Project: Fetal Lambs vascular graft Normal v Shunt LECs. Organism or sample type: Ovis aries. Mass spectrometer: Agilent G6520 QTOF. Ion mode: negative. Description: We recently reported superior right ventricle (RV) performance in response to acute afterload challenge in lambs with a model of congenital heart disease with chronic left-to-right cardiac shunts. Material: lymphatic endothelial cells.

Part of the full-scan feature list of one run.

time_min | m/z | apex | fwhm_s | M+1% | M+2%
17.06 | 614.750 | 1.9e3 | 34 | - | -
17.08 | 728.706 | 2.9e3 | 57 | - | -
17.08 | 526.745 | 2.6e3 | 60 | - | -
17.09 | 492.777 | 1.7e3 | 19 | - | -
17.09 | 712.720 | 1.5e3 | 50 | - | -
17.09 | 908.053 | 1.4e3 | 307 | - | -
17.11 | 474.811 | 2.0e3 | 61 | - | -
17.11 | 700.706 | 1.5e3 | 6 | - | -
17.11 | 514.764 | 1.4e3 | 23 | - | -
17.11 | 864.637 | 1.4e3 | 48 | - | -
17.13 | 178.973 | 4.5e3 | 64 | - | -
17.13 | 530.743 | 1.6e3 | 63 | - | -
17.13 | 436.837 | 1.3e3 | 5 | - | -
17.14 | 179.010 | 2.3e3 | 113 | - | -
17.14 | 652.717 | 1.4e3 | 20 | - | -
17.16 | 592.773 | 4.4e3 | 58 | - | -
17.16 | 258.864 | 3.2e3 | 35 | - | -
17.16 | 214.932 | 2.5e3 | 12 | - | -
17.18 | 372.811 | 3.0e3 | 29 | - | -
17.18 | 370.826 | 2.0e3 | 9 | - | -
17.18 | 470.794 | 1.5e3 | 5 | - | -
17.18 | 272.862 | 1.5e3 | 20 | - | -
17.21 | 554.817 | 2.2e3 | 47 | - | -
17.21 | 512.766 | 1.4e3 | 19 | - | -
17.23 | 158.930 | 2.0e3 | 7 | - | -
17.23 | 514.772 | 1.5e3 | 40 | - | -
17.24 | 646.708 | 3.4e3 | 54 | - | -
17.24 | 192.996 | 2.3e3 | 17 | - | -
17.26 | 690.747 | 2.5e3 | 46 | - | -
17.26 | 296.873 | 2.2e3 | 11 | - | -
17.26 | 614.755 | 1.4e3 | 9 | - | -
17.26 | 468.812 | 1.4e3 | 11 | - | -
17.28 | 826.678 | 1.7e3 | 47 | - | -
17.29 | 370.830 | 2.1e3 | 28 | - | -
17.31 | 744.683 | 3.5e3 | 57 | 15 | -
17.31 | 318.875 | 3.2e3 | 63 | - | -
17.31 | 196.922 | 2.8e3 | 7 | - | -
17.31 | 474.805 | 2.1e3 | 17 | - | -
17.33 | 470.802 | 1.5e3 | 7 | - | -
17.34 | 216.996 | 4.5e3 | 14 | - | -
17.34 | 476.812 | 1.4e3 | 19 | - | -
17.36 | 258.871 | 1.8e3 | 19 | - | -
17.36 | 190.893 | 1.5e3 | 70 | - | -
17.36 | 612.742 | 1.4e3 | 21 | - | -
17.38 | 332.874 | 2.8e3 | 26 | - | -
17.38 | 354.850 | 2.7e3 | 30 | - | -
17.38 | 414.820 | 1.8e3 | 17 | - | -
17.39 | 668.762 | 3.8e3 | 42 | - | -
17.39 | 192.993 | 2.1e3 | 15 | - | -
17.39 | 610.734 | 2.1e3 | 58 | - | -
17.41 | 252.907 | 2.3e3 | 28 | - | -
17.41 | 738.677 | 1.7e3 | 39 | - | -
17.41 | 724.690 | 1.5e3 | 40 | - | -
17.43 | 706.725 | 4.7e3 | 52 | - | -
17.43 | 372.818 | 2.7e3 | 23 | - | -
17.43 | 746.672 | 1.5e3 | 45 | - | -
17.43 | 506.763 | 1.4e3 | 36 | - | -
17.43 | 692.723 | 1.4e3 | 40 | - | -
17.43 | 940.634 | 1.4e3 | 25 | - | -
17.43 | 730.686 | 1.3e3 | 27 | - | -
17.44 | 670.733 | 1.6e3 | 36 | - | -
17.46 | 490.785 | 2.4e3 | 32 | - | -
17.48 | 722.701 | 3.8e3 | 43 | - | -
17.48 | 412.860 | 3.7e3 | 15 | - | -
17.48 | 804.699 | 2.5e3 | 42 | - | -
17.48 | 312.867 | 2.0e3 | 8 | - | -
17.48 | 196.923 | 1.9e3 | 6 | - | -
17.48 | 836.646 | 1.4e3 | 38 | - | -
17.49 | 296.880 | 2.3e3 | 33 | - | -
17.49 | 842.657 | 2.2e3 | 48 | - | -
17.49 | 192.998 | 2.0e3 | 9 | - | -
17.49 | 470.805 | 1.5e3 | 28 | - | -
17.51 | 588.749 | 2.8e3 | 36 | - | -
17.51 | 252.848 | 2.7e3 | 58 | - | -
17.51 | 572.766 | 2.7e3 | 47 | - | -
17.51 | 354.846 | 2.5e3 | 6 | - | -
17.51 | 708.702 | 2.3e3 | 41 | - | -
17.51 | 468.808 | 2.2e3 | 48 | - | -
17.51 | 662.690 | 1.5e3 | 32 | - | -
17.51 | 780.027 | 1.3e3 | 69 | - | -
17.53 | 820.674 | 2.6e3 | 37 | - | -
17.53 | 532.835 | 2.5e3 | 26 | - | -
17.53 | 492.783 | 2.2e3 | 38 | - | -
17.53 | 806.677 | 1.8e3 | 27 | - | -
17.53 | 858.634 | 1.4e3 | 40 | - | -
17.54 | 436.834 | 2.0e3 | 38 | - | -
17.54 | 244.966 | 1.5e3 | 44 | - | -
17.54 | 604.739 | 1.4e3 | 27 | - | -
17.56 | 216.997 | 4.1e3 | 16 | - | -
17.56 | 158.928 | 2.8e3 | 26 | - | -
17.56 | 356.846 | 2.6e3 | 20 | - | -
17.56 | 760.660 | 2.2e3 | 55 | - | -
17.56 | 724.683 | 1.6e3 | 16 | - | -
17.58 | 504.765 | 4.5e3 | 46 | - | -
17.58 | 602.741 | 4.4e3 | 40 | - | -
17.58 | 686.723 | 1.9e3 | 31 | - | -
17.58 | 156.936 | 1.6e3 | 48 | - | -
17.58 | 292.919 | 1.5e3 | 19 | - | -
17.59 | 700.717 | 3.4e3 | 36 | - | -
17.59 | 394.831 | 1.4e3 | 10 | - | -
